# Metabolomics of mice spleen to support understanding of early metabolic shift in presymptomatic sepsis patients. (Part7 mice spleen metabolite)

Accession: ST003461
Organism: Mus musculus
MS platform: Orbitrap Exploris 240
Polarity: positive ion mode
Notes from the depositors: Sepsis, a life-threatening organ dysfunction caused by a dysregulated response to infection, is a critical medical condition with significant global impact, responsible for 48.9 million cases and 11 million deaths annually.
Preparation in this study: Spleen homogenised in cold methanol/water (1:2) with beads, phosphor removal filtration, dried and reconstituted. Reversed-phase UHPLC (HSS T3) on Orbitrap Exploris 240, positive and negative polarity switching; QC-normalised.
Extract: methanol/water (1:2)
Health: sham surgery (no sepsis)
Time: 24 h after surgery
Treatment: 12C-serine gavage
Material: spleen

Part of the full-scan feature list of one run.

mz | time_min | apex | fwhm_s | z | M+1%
69.070 | 7.04 | 1.8e5 | 3 | - | -
670.135 | 7.04 | 1.6e5 | 3 | - | -
845.432 | 7.04 | 1.5e5 | 3 | - | -
203.121 | 7.05 | 6.8e5 | 3 | - | -
364.233 | 7.05 | 5.7e5 | 2 | - | -
730.876 | 7.05 | 3.9e5 | 3 | - | -
803.862 | 7.05 | 3.6e5 | 4 | - | -
730.967 | 7.05 | 3.5e5 | 3 | - | -
893.068 | 7.05 | 3.1e5 | 3 | - | -
803.962 | 7.05 | 3.1e5 | 3 | - | -
804.062 | 7.05 | 3.0e5 | 3 | - | -
213.110 | 7.05 | 2.6e5 | 4 | - | -
731.058 | 7.05 | 2.5e5 | 6 | - | -
141.091 | 7.05 | 2.5e5 | 20 | - | -
741.697 | 7.05 | 2.5e5 | 3 | - | -
158.117 | 7.05 | 1.9e5 | 4 | - | -
111.117 | 7.05 | 1.9e5 | 3 | - | -
815.866 | 7.05 | 1.8e5 | 3 | - | -
123.080 | 7.05 | 1.8e5 | 34 | - | -
741.791 | 7.05 | 1.5e5 | 3 | - | -
467.302 | 7.07 | 9.9e5 | 3 | 2 | 43
730.693 | 7.07 | 4.4e5 | 3 | - | -
453.344 | 7.07 | 4.3e5 | 3 | - | -
803.761 | 7.07 | 3.5e5 | 3 | - | -
741.608 | 7.07 | 1.9e5 | 5 | - | -
735.329 | 7.07 | 1.8e5 | 3 | - | -
808.862 | 7.07 | 1.7e5 | 3 | - | -
808.960 | 7.07 | 1.2e5 | 4 | - | -
173.078 | 7.07 | 1.1e5 | 7 | - | -
630.929 | 7.08 | 1.0e6 | 3 | - | -
766.057 | 7.08 | 9.0e5 | 3 | - | -
631.129 | 7.08 | 8.6e5 | 3 | - | -
919.066 | 7.08 | 7.4e5 | 3 | - | -
631.330 | 7.08 | 5.9e5 | 3 | - | -
630.728 | 7.08 | 5.9e5 | 3 | - | -
919.268 | 7.08 | 5.5e5 | 3 | - | -
766.391 | 7.08 | 5.4e5 | 3 | - | -
919.468 | 7.08 | 4.9e5 | 3 | - | -
918.866 | 7.08 | 4.2e5 | 3 | - | -
631.530 | 7.08 | 2.8e5 | 3 | - | -
919.668 | 7.08 | 2.5e5 | 3 | - | -
751.551 | 7.08 | 2.4e5 | 3 | - | -
882.479 | 7.08 | 2.0e5 | 3 | - | -
793.904 | 7.08 | 2.0e5 | 3 | - | -
325.222 | 7.08 | 1.8e5 | 5 | - | -
769.242 | 7.09 | 1.1e6 | 4 | 1 | 38
846.066 | 7.09 | 1.0e6 | 4 | - | -
769.334 | 7.09 | 1.0e6 | 4 | 1 | 44
845.966 | 7.09 | 9.7e5 | 4 | - | -
845.866 | 7.09 | 8.8e5 | 4 | - | -
489.315 | 7.09 | 8.7e5 | 3 | 2 | 56
769.061 | 7.09 | 8.4e5 | 3 | - | -
769.152 | 7.09 | 8.3e5 | 4 | - | -
846.167 | 7.09 | 7.1e5 | 5 | - | -
768.970 | 7.09 | 6.3e5 | 3 | - | -
845.766 | 7.09 | 6.1e5 | 3 | 2 | 109
770.426 | 7.09 | 6.0e5 | 4 | - | -
769.425 | 7.09 | 5.8e5 | 4 | - | -
705.223 | 7.09 | 5.4e5 | 3 | 1 | 55
443.323 | 7.09 | 5.2e5 | 3 | - | -
769.516 | 7.09 | 5.2e5 | 3 | - | -
765.890 | 7.09 | 5.1e5 | 3 | 3 | 155
705.141 | 7.09 | 4.9e5 | 4 | - | -
939.850 | 7.09 | 4.9e5 | 5 | - | -
770.700 | 7.09 | 4.2e5 | 3 | - | -
770.608 | 7.09 | 3.7e5 | 3 | - | -
770.790 | 7.09 | 3.5e5 | 3 | - | -
847.567 | 7.09 | 3.4e5 | 3 | - | -
768.877 | 7.09 | 3.4e5 | 3 | - | -
706.391 | 7.09 | 3.3e5 | 3 | - | -
939.739 | 7.09 | 3.2e5 | 3 | 3 | 103
705.056 | 7.09 | 3.1e5 | 4 | 3 | 99
706.309 | 7.09 | 3.0e5 | 3 | - | -
771.060 | 7.09 | 2.8e5 | 4 | - | -
845.665 | 7.09 | 2.7e5 | 3 | - | -
774.052 | 7.09 | 2.6e5 | 3 | - | -
706.475 | 7.09 | 2.6e5 | 4 | 2 | 49
940.185 | 7.09 | 2.5e5 | 3 | - | -
705.475 | 7.09 | 2.5e5 | 3 | - | -
765.724 | 7.09 | 2.4e5 | 3 | - | -
704.973 | 7.09 | 2.3e5 | 5 | 3 | 129
774.419 | 7.09 | 2.2e5 | 6 | - | -
846.566 | 7.09 | 1.8e5 | 3 | - | -
772.422 | 7.09 | 1.7e5 | 3 | - | -
744.771 | 7.09 | 1.7e5 | 5 | - | -
851.459 | 7.09 | 1.7e5 | 5 | - | -
847.767 | 7.09 | 1.4e5 | 3 | 2 | 110
851.359 | 7.09 | 1.4e5 | 5 | - | -
770.517 | 7.10 | 6.3e5 | 3 | - | -
281.184 | 7.10 | 4.6e5 | 3 | - | -
847.368 | 7.10 | 3.8e5 | 3 | - | -
846.367 | 7.10 | 3.7e5 | 5 | - | -
847.267 | 7.10 | 3.3e5 | 3 | 1 | 47
847.468 | 7.10 | 3.2e5 | 3 | - | -
846.466 | 7.10 | 3.0e5 | 4 | - | -
777.730 | 7.10 | 2.5e5 | 4 | 3 | 115
939.628 | 7.10 | 2.3e5 | 4 | 3 | 179
771.152 | 7.10 | 2.3e5 | 4 | - | -
806.167 | 7.10 | 2.3e5 | 3 | - | -
778.229 | 7.10 | 2.2e5 | 5 | - | -
